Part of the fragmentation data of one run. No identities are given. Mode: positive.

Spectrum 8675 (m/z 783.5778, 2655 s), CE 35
m/z: 317.342,444.262,502.516,503.449,520.396,521.416,599.408,600.747,637.324,723.732
RA: 10,10,100,94,69,72,10,17,5,23

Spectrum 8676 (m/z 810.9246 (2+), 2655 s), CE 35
m/z: 666.081,671.418,679.754,680.465,722.605,728.516,736.301,736.960,787.903,788.605,793.121,793.814,994.430,1065.523,1164.500,1165.576,1221.529,1222.610
RA: 21,5,50,39,22,4,100,86,19,20,12,5,6,12,27,19,10,9

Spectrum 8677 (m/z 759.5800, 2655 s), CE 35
m/z: 273.069,450.157,455.549,478.393,489.219,496.281,497.339,502.253,520.157,521.198,545.808,574.437,575.555,576.602,600.515,640.221,735.331,742.449
RA: 16,14,36,17,13,82,13,100,12,14,20,33,22,40,9,14,90,9

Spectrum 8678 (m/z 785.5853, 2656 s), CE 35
m/z: 263.265,428.056,446.251,488.439,517.490,539.104,553.700,600.459,602.023,609.399,644.467,656.631,686.940,690.974,702.902,726.638,739.483,767.325
RA: 5,7,9,7,6,5,100,5,9,6,12,5,9,7,13,8,10,16

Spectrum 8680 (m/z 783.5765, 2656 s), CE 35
m/z: 307.358,471.980,502.475,503.436,520.207,521.354,606.459,659.055
RA: 6,12,100,5,30,43,5,8

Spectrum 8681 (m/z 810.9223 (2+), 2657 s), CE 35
m/z: 665.783,666.547,679.758,680.473,722.355,723.110,727.694,736.281,736.989,787.799,788.481,793.122,994.440,1065.499,1066.478,1164.514,1165.567,1221.478
RA: 17,10,47,45,11,12,8,100,95,11,18,11,8,12,7,27,20,11

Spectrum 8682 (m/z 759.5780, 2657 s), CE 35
m/z: 325.003,465.010,474.030,478.443,479.501,493.525,496.399,497.308,502.505,503.563,531.483,599.397,610.435,735.048,736.603,741.916
RA: 7,20,15,38,31,6,36,24,100,86,14,5,9,48,6,7

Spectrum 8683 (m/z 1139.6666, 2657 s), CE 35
m/z: 1081.563,1121.538
RA: 100,42

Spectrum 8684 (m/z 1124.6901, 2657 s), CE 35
m/z: 995.642,1065.568,1066.599,1105.760,1106.629
RA: 5,31,100,8,22

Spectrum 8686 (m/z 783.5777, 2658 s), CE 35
m/z: 443.443,491.285,502.366,503.275,520.406,521.437,554.038,574.355,600.781,736.820
RA: 6,7,100,63,77,13,5,4,23,7

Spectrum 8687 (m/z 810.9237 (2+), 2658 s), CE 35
m/z: 308.296,666.027,679.893,680.506,722.635,727.468,736.330,736.935,788.063,792.794,793.591,994.303,1065.492,1066.619,1164.477,1165.536,1221.461,1222.566
RA: 6,19,62,36,18,6,100,90,36,7,17,9,15,7,28,23,11,9

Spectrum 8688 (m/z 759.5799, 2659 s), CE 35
m/z: 454.219,455.085,456.184,478.508,479.356,493.297,496.459,497.496,502.469,503.254,570.291,593.247,599.224,618.387,638.303,679.839,680.503,735.165
RA: 9,41,22,100,41,9,55,82,82,84,13,10,15,21,10,84,14,34

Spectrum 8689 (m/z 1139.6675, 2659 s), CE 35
m/z: 1081.518,1121.528
RA: 100,35

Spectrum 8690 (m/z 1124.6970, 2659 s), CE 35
m/z: 995.595,1038.496,1065.807,1066.648,1105.819,1106.598
RA: 7,5,28,100,6,24

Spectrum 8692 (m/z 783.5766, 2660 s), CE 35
m/z: 502.446,503.504,520.478,521.546,600.187,643.317,764.973
RA: 100,25,26,74,38,10,13

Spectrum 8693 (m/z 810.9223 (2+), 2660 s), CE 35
m/z: 666.042,680.045,680.875,722.549,728.120,736.537,737.379,787.737,788.432,793.564,994.459,1065.480,1164.549,1165.504,1221.493
RA: 15,53,4,18,4,100,11,6,12,7,5,8,18,10,8

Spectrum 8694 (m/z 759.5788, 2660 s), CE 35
m/z: 236.119,398.815,422.237,468.221,478.519,479.659,495.418,496.358,497.363,502.449,503.508,520.718,574.547,576.345,607.030,734.971,742.773,747.521
RA: 9,10,7,11,64,8,6,74,23,100,14,6,17,11,7,8,7,11

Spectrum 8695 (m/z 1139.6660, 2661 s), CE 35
m/z: 1081.562,1121.629
RA: 100,36

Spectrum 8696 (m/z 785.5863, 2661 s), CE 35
m/z: 420.955,478.474,502.515,505.378,523.596,529.184,553.410,554.283,576.647,600.480,616.351,621.725,644.441,654.612,672.661,739.819,768.605,769.489
RA: 5,9,7,19,13,9,100,35,5,11,24,6,14,11,6,15,6,6

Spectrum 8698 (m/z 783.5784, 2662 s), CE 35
m/z: 421.407,444.293,502.337,503.312,520.247,521.394,553.063,599.573,685.642
RA: 6,11,100,38,26,76,22,15,9

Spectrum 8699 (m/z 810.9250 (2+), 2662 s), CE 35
m/z: 665.856,666.629,680.073,680.940,722.616,727.658,736.297,736.967,787.824,788.501,793.507,994.503,1065.480,1066.469,1164.512,1165.578,1221.466,1222.506
RA: 14,13,99,7,24,10,100,79,22,17,14,6,15,6,31,19,12,8

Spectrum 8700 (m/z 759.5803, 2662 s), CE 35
m/z: 282.197,420.296,455.262,456.310,478.431,496.384,497.501,502.469,531.504,567.933,574.483,576.491,595.473,618.368,725.328,734.694,735.510,741.316
RA: 17,8,67,25,64,100,18,54,32,20,14,24,14,29,25,25,10,10

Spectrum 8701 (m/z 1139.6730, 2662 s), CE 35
m/z: 1010.499,1081.555,1121.599
RA: 4,100,40

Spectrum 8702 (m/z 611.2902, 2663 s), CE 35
m/z: 195.026,196.047,355.071,356.130,365.218,366.164,367.222,370.217,397.249,398.267,399.316,437.261,438.307,448.276,449.322,450.300,579.206,593.290
RA: 16,8,7,8,7,10,12,10,35,66,80,12,13,21,76,100,40,9

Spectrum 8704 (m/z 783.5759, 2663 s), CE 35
m/z: 230.200,503.553,520.417,521.524,573.623,598.410,600.538,637.316,642.141,724.328,742.038,753.672,765.027
RA: 9,100,54,23,6,19,13,25,23,28,15,10,38

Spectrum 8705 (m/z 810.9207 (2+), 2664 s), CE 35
m/z: 666.059,680.041,680.815,722.362,723.005,727.866,736.549,737.389,787.825,788.622,793.191,994.480,1065.439,1164.480,1165.469,1221.453,1222.531
RA: 11,45,8,8,5,5,100,13,9,8,9,5,8,14,8,6,5

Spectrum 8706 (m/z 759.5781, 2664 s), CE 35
m/z: 282.203,303.298,341.089,455.193,478.417,496.182,502.307,503.468,520.432,521.474,574.281,575.773,576.568,595.056,638.528,660.334,697.367,716.346
RA: 27,9,16,62,68,100,97,92,10,32,68,22,27,12,23,22,21,19

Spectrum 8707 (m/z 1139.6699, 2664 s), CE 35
m/z: 1081.550,1121.550
RA: 100,38

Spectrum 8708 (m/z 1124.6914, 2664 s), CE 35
m/z: 995.703,1065.781,1066.627,1067.536,1105.721,1106.627
RA: 9,40,100,4,6,28

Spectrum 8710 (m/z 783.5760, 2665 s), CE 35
m/z: 446.117,502.478,503.369,520.225,521.382,600.547,642.341,643.559,654.892,722.963,746.011
RA: 6,100,45,58,32,19,5,14,9,4,6

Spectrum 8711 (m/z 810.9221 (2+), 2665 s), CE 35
m/z: 666.036,680.046,680.978,722.620,727.611,736.592,737.453,788.096,793.159,1065.482,1164.504,1165.555,1221.480,1222.458
RA: 15,48,5,16,4,100,7,20,6,7,16,9,6,5

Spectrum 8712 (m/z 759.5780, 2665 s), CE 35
m/z: 276.336,444.388,455.410,456.109,478.732,479.387,496.583,497.473,502.414,520.296,532.516,575.739,577.524,597.231,599.802,601.161,638.251,741.578
RA: 25,27,100,12,14,16,57,69,38,42,13,26,13,33,14,15,17,28

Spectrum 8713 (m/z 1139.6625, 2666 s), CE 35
m/z: 1081.575,1121.602
RA: 100,37

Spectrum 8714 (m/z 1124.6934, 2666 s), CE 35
m/z: 995.654,1066.540,1106.582
RA: 5,100,24

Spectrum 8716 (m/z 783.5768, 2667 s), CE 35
m/z: 442.934,446.155,447.220,502.404,503.331,520.208,521.196,553.553,600.541,654.842,661.557,723.259,765.204
RA: 5,11,5,100,75,40,50,32,48,20,14,8,5

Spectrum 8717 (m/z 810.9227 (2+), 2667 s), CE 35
m/z: 665.831,666.618,679.773,680.461,722.324,722.979,736.537,737.424,787.808,788.500,793.108,801.637,1065.442,1066.458,1164.436,1165.516,1221.446,1222.500
RA: 7,7,31,28,9,6,100,13,14,11,10,5,10,5,17,10,7,4

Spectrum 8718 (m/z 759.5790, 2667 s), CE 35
m/z: 281.226,419.169,422.094,455.217,456.543,473.115,478.375,479.227,496.400,497.526,502.499,503.483,576.705,616.727,631.060,638.393,735.137,736.087
RA: 8,13,5,16,5,8,91,21,100,29,82,43,5,11,15,15,46,20

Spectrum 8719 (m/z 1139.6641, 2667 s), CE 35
m/z: 1081.542,1121.612
RA: 100,41

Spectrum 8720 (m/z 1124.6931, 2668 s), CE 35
m/z: 995.666,1065.578,1066.583,1105.737,1106.642
RA: 5,28,100,6,25

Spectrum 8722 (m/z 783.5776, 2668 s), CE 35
m/z: 502.352,503.468,520.306,521.358,600.569,624.407,641.785
RA: 81,100,21,29,14,9,11

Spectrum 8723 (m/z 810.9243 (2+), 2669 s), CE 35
m/z: 665.994,680.042,680.933,722.592,727.690,736.278,736.995,788.054,788.923,792.873,793.795,994.433,1065.453,1066.459,1164.512,1165.548,1221.542,1222.601
RA: 22,87,9,18,7,100,91,29,10,8,10,5,15,7,30,16,12,8

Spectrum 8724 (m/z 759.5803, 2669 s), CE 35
m/z: 222.098,455.416,478.464,479.364,496.421,497.283,497.930,502.149,503.342,541.123,574.302,602.952,625.529,629.092,661.316,733.314,734.156,734.978
RA: 13,17,94,23,89,22,11,60,44,29,14,15,14,27,11,34,27,100

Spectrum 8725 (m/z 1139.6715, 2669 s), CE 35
m/z: 1081.543,1121.579
RA: 100,37

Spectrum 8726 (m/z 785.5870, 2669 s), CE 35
m/z: 487.530,502.411,504.008,505.242,522.643,548.772,553.301,553.904,599.470,600.533,627.114,644.707,687.250,727.993,739.577,759.813,766.620,767.807
RA: 13,16,14,21,41,50,99,100,40,13,20,29,11,15,15,11,18,10

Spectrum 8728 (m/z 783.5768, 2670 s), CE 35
m/z: 432.352,443.285,478.491,502.506,503.496,508.873,520.060,521.017,600.716,654.265,685.013,765.849
RA: 7,7,10,47,100,6,8,50,4,11,17,14

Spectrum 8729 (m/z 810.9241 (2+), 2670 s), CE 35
m/z: 666.000,679.751,680.462,722.320,723.018,736.540,737.463,787.853,788.539,793.148,1065.431,1164.472,1165.452,1221.549,1222.526
RA: 18,32,31,7,9,100,15,15,10,8,8,18,11,8,6

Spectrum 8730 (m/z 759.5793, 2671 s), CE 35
m/z: 403.291,455.292,478.660,479.418,496.206,497.548,502.724,503.465,521.666,574.792,575.441,576.649,597.581,618.011,630.973,661.548,732.661,735.187
RA: 14,44,100,79,32,36,82,53,22,40,15,36,26,28,37,17,14,19

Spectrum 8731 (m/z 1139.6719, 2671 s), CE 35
m/z: 1081.525,1121.549
RA: 100,37

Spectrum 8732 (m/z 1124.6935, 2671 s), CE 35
m/z: 995.682,1065.580,1066.601,1105.774,1106.663
RA: 7,31,100,8,25

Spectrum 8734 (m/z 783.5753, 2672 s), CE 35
m/z: 447.186,471.419,502.397,503.331,520.559,521.402,724.506,727.467
RA: 21,16,62,100,31,55,22,13

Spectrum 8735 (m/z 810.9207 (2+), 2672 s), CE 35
m/z: 665.778,666.525,679.816,680.450,722.575,727.497,736.493,737.484,787.812,788.641,793.152,801.719,1065.424,1164.491,1165.534,1221.475,1222.491
RA: 8,8,29,26,13,4,100,12,13,12,10,5,6,17,11,8,5

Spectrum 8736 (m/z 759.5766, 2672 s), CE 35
m/z: 281.069,369.298,429.899,455.360,472.713,479.516,496.253,497.162,502.450,503.391,521.637,573.320,574.585,576.446,638.424,710.534,735.587,736.366
RA: 9,33,16,22,29,15,69,12,99,100,11,31,17,55,12,27,20,37

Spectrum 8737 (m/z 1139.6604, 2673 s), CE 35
m/z: 1081.542,1121.612
RA: 100,35

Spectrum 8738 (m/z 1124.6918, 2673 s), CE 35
m/z: 995.587,1065.847,1066.634,1067.631,1106.598
RA: 7,21,100,5,28

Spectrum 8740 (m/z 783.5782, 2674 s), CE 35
m/z: 443.662,502.382,503.436,521.132,521.738,738.985
RA: 9,100,44,16,6,6

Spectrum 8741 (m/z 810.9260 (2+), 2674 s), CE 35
m/z: 456.197,666.047,680.135,722.386,723.208,727.947,736.301,736.975,788.169,793.253,801.655,994.363,1065.471,1066.441,1164.490,1165.502,1221.613,1222.558
RA: 4,22,89,14,15,9,100,77,35,17,5,6,13,6,28,18,13,6

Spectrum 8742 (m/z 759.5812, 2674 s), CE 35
m/z: 455.126,478.287,479.166,496.434,497.555,500.357,502.225,503.561,506.497,520.158,575.561,587.403,599.487,618.498,630.659,735.186,736.354,741.906
RA: 36,55,9,100,16,9,72,28,6,15,9,7,9,11,17,16,23,8

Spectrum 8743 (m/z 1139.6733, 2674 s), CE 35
m/z: 1081.553,1121.544
RA: 100,40

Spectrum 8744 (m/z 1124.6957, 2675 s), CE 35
m/z: 995.542,1066.498,1105.992,1106.624
RA: 7,100,4,22

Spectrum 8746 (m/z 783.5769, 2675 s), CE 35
m/z: 444.736,502.329,503.374,515.905,520.344,521.244,599.804
RA: 10,100,71,11,19,19,10

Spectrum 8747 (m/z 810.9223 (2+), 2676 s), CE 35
m/z: 666.033,680.021,680.870,722.607,736.545,737.400,788.055,793.162,1065.477,1164.521,1165.504,1221.503
RA: 11,51,6,17,100,11,17,9,8,16,9,6

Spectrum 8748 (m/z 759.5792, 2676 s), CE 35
m/z: 448.285,455.141,471.747,477.229,478.465,496.379,497.440,502.261,503.434,527.249,561.104,599.570,600.512,618.303,734.568,735.254,739.627,746.951
RA: 34,57,20,16,100,75,96,73,58,40,11,33,11,16,29,40,11,13

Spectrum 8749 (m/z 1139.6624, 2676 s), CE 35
m/z: 1081.557,1082.510,1121.571
RA: 100,4,34

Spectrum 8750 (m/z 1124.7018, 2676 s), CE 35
m/z: 995.549,1065.766,1066.617,1067.549,1096.714,1105.588,1106.610
RA: 8,38,100,4,4,5,26

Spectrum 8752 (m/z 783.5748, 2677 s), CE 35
m/z: 444.716,502.372,503.249,519.928,520.561,521.513,527.452,600.219,709.046
RA: 18,84,100,29,9,62,9,36,52

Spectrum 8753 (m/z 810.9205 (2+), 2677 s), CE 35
m/z: 666.083,680.075,680.945,722.395,723.041,727.648,736.569,737.469,787.787,788.590,793.241,1065.413,1066.440,1164.465,1165.498,1221.416,1222.500
RA: 16,51,5,8,7,4,100,11,8,13,8,6,4,16,11,5,6

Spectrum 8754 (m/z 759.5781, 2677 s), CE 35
m/z: 421.476,455.482,456.476,477.695,479.424,496.455,497.504,502.323,503.573,520.073,574.272,575.526,576.386,587.690,595.781,599.714,735.112
RA: 24,12,10,19,31,61,33,100,39,5,24,5,22,16,11,20,98

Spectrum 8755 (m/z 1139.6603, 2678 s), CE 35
m/z: 1010.493,1081.535,1121.604
RA: 4,100,37

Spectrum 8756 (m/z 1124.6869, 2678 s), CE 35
m/z: 994.576,995.567,1065.709,1066.636,1105.761,1106.627
RA: 4,7,53,100,14,27

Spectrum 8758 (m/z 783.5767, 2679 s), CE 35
m/z: 281.337,444.400,497.569,502.265,503.319,519.796,520.915,521.529,599.733,600.493
RA: 5,11,4,100,69,26,20,98,5,16

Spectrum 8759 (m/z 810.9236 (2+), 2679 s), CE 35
m/z: 666.082,680.039,680.955,722.629,727.962,736.311,736.977,788.097,788.906,793.134,794.041,994.464,1065.452,1066.557,1164.442,1165.452,1221.500,1222.486
RA: 25,86,11,27,8,100,88,29,7,17,7,7,12,7,31,16,11,9

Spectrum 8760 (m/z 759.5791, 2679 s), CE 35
m/z: 282.110,325.157,357.327,391.027,445.440,455.265,478.510,479.224,496.431,502.477,503.318,573.966,574.789,599.106,647.422,734.873,735.667,741.383
RA: 28,24,14,15,14,43,100,22,99,91,37,15,30,31,18,22,40,18

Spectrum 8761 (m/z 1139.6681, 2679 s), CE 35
m/z: 1081.539,1121.632
RA: 100,42

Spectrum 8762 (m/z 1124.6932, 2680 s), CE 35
m/z: 995.688,1038.627,1065.821,1066.613,1067.600,1105.726,1106.624
RA: 8,4,33,100,4,5,26

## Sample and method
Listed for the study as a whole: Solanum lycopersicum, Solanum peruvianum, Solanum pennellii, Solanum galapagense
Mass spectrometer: LTQ-FT (Thermo Fisher Scientific)
This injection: organism: Solanum peruvianum; cultivar: LA3858; tissue: fruit
Title: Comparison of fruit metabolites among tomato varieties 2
